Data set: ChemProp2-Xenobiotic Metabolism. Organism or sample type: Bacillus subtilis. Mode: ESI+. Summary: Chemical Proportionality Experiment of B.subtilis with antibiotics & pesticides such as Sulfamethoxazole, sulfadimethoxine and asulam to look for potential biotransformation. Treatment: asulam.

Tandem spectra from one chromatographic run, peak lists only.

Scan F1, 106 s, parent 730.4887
data <- data.frame(masses = c(74.097, 147.186, 183.162, 185.159, 292.228, 401.295),
  heights = c(1000, 133, 883, 160, 49, 33))

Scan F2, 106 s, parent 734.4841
data <- data.frame(masses = c(74.097, 147.186, 183.162, 184.166, 185.159, 294.225, 303.341),
  heights = c(1000, 142, 560, 38, 497, 44, 34))

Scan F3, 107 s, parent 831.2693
data <- data.frame(masses = c(74.097, 172.800, 343.031, 343.077, 361.043, 566.340, 587.151, 604.259, 719.228, 730.218),
  heights = c(52, 53, 1000, 850, 475, 54, 178, 56, 66, 57))

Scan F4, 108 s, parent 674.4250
data <- data.frame(masses = c(74.097, 82.990, 147.186, 183.162, 185.159, 209.845, 217.131, 345.165, 631.132),
  heights = c(1000, 31, 129, 880, 139, 36, 35, 33, 39))

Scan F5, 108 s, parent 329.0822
data <- data.frame(masses = c(70.066, 74.097, 84.960, 98.985, 165.102, 222.209, 283.077, 301.086, 311.085, 319.096, 324.102, 329.083),
  heights = c(74, 37, 111, 36, 43, 95, 89, 1000, 38, 616, 52, 92))

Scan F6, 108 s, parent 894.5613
data <- data.frame(masses = c(74.097, 147.186, 183.162, 185.159, 292.229, 294.225, 401.296, 403.291, 405.289, 583.032),
  heights = c(919, 194, 1000, 307, 81, 44, 137, 246, 48, 36))

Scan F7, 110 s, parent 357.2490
data <- data.frame(masses = c(57.071, 70.066, 74.097),
  heights = c(100, 153, 1000))

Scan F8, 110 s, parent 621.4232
data <- data.frame(masses = c(74.097, 147.186, 183.162, 185.159),
  heights = c(1000, 100, 500, 123))

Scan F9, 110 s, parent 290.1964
data <- data.frame(masses = c(57.071, 74.097, 245.128, 254.138, 272.147),
  heights = c(107, 1000, 240, 31, 104))

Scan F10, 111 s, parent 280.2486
data <- data.frame(masses = c(57.071, 60.081, 74.097, 163.086, 219.974, 234.148),
  heights = c(94, 45, 1000, 55, 72, 30))

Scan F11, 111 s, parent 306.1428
data <- data.frame(masses = c(57.071, 59.091, 70.066, 74.097, 116.072, 137.069, 177.078, 188.107, 213.123, 216.103, 247.238, 288.122, 303.341, 306.139),
  heights = c(34, 32, 145, 367, 35, 66, 43, 106, 29, 62, 31, 36, 41, 1000))

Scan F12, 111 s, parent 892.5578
data <- data.frame(masses = c(74.097, 147.186, 183.162, 185.160, 292.229, 401.294, 403.294),
  heights = c(819, 139, 1000, 129, 77, 198, 143))

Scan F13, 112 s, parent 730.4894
data <- data.frame(masses = c(74.097, 147.186, 183.162, 185.159, 292.229, 401.293),
  heights = c(1000, 138, 898, 168, 39, 32))

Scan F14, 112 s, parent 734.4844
data <- data.frame(masses = c(74.097, 75.100, 147.186, 183.163, 184.165, 185.160, 294.225),
  heights = c(1000, 34, 139, 526, 31, 465, 45))

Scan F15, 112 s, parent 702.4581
data <- data.frame(masses = c(74.097, 147.186, 183.163, 185.160, 292.228, 403.287),
  heights = c(1000, 162, 902, 186, 50, 37))

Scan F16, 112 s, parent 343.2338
data <- data.frame(masses = c(57.071, 70.066, 74.097, 86.097, 200.090, 227.094, 228.096, 269.057, 297.052, 299.068, 315.063, 325.068),
  heights = c(54, 47, 474, 37, 36, 40, 54, 64, 33, 78, 1000, 42))

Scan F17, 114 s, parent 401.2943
data <- data.frame(masses = c(74.097, 147.186, 183.162, 201.102),
  heights = c(1000, 35, 125, 111))

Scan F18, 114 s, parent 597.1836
data <- data.frame(masses = c(343.077, 353.061, 371.072, 569.189),
  heights = c(1000, 151, 55, 116))

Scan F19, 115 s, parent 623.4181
data <- data.frame(masses = c(74.097, 147.186, 183.162, 185.159),
  heights = c(1000, 103, 377, 252))

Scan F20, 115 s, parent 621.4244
data <- data.frame(masses = c(74.097, 147.186, 183.162, 185.159),
  heights = c(1000, 89, 478, 126))

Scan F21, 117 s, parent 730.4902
data <- data.frame(masses = c(74.097, 147.186, 183.162, 185.160, 292.229),
  heights = c(1000, 132, 898, 177, 44))

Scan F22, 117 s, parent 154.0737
data <- data.frame(masses = c(70.066, 72.938, 83.086, 98.048, 98.097, 112.027, 113.964, 126.080, 126.091, 131.975, 136.040, 137.071, 154.074),
  heights = c(872, 49, 30, 26, 39, 120, 65, 67, 66, 51, 27, 37, 1000))

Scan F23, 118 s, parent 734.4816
data <- data.frame(masses = c(74.097, 147.186, 183.162, 184.166, 185.159, 294.226),
  heights = c(1000, 118, 455, 35, 410, 36))

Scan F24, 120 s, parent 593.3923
data <- data.frame(masses = c(74.097, 94.988, 147.186, 183.163, 185.159, 492.388, 585.184),
  heights = c(1000, 47, 74, 440, 123, 55, 47))

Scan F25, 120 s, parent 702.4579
data <- data.frame(masses = c(60.895, 74.097, 91.047, 147.185, 183.163, 185.159),
  heights = c(43, 1000, 48, 156, 881, 194))

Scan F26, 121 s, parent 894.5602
data <- data.frame(masses = c(74.097, 137.097, 147.185, 183.162, 184.794, 185.159, 292.066, 292.228, 401.292, 403.291, 405.290, 469.182, 550.766, 614.185, 635.092, 713.728, 767.237),
  heights = c(997, 43, 246, 1000, 42, 373, 43, 77, 202, 235, 72, 49, 41, 48, 43, 42, 47))

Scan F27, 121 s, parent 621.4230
data <- data.frame(masses = c(74.097, 147.186, 183.162, 185.159),
  heights = c(1000, 104, 559, 128))

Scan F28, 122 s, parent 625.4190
data <- data.frame(masses = c(74.097, 147.185, 183.162, 185.159, 219.996),
  heights = c(1000, 74, 273, 343, 100))

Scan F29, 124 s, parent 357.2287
data <- data.frame(masses = c(57.071, 74.097, 154.086),
  heights = c(119, 1000, 111))

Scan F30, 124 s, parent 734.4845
data <- data.frame(masses = c(74.097, 147.186, 183.163, 184.166, 185.159),
  heights = c(1000, 119, 466, 38, 480))

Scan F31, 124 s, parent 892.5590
data <- data.frame(masses = c(74.097, 96.023, 97.970, 147.186, 183.162, 185.160, 292.229, 303.322, 401.294, 403.290, 545.326),
  heights = c(597, 35, 33, 128, 1000, 142, 67, 42, 214, 131, 34))

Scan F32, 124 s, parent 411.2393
data <- data.frame(masses = c(57.071, 74.097, 180.052, 193.097, 218.970, 218.995, 279.099, 338.149),
  heights = c(90, 1000, 141, 418, 50, 43, 110, 35))

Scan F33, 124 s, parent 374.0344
data <- data.frame(masses = c(70.066, 74.097, 130.065, 209.001, 225.075, 231.124, 248.111, 329.170, 338.061, 356.069, 374.036),
  heights = c(95, 107, 817, 48, 33, 33, 49, 44, 73, 1000, 436))

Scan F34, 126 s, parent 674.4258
data <- data.frame(masses = c(74.097, 136.015, 147.185, 183.162, 185.159, 190.793, 222.140, 237.203, 303.318, 303.354),
  heights = c(1000, 44, 183, 937, 128, 48, 44, 47, 105, 51))

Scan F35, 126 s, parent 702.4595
data <- data.frame(masses = c(57.036, 74.097, 147.186, 183.163, 185.160, 221.028, 221.051, 373.706, 374.107, 469.534),
  heights = c(43, 1000, 160, 822, 190, 83, 85, 36, 37, 40))

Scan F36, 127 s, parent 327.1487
data <- data.frame(masses = c(57.071, 74.097, 130.065, 171.092, 282.124, 310.119),
  heights = c(135, 1000, 64, 122, 59, 47))

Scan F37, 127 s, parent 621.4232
data <- data.frame(masses = c(74.097, 147.186, 183.162, 185.160),
  heights = c(1000, 94, 460, 117))

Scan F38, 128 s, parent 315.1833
data <- data.frame(masses = c(86.097, 146.061, 147.064, 185.107, 212.118, 228.114, 228.137, 315.182),
  heights = c(30, 55, 49, 289, 31, 1000, 37, 992))

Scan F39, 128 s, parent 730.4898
data <- data.frame(masses = c(74.097, 147.186, 183.163, 185.160, 292.229),
  heights = c(1000, 140, 879, 180, 46))

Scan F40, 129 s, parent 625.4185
data <- data.frame(masses = c(74.097, 75.100, 147.185, 183.162, 185.159),
  heights = c(1000, 41, 79, 234, 327))
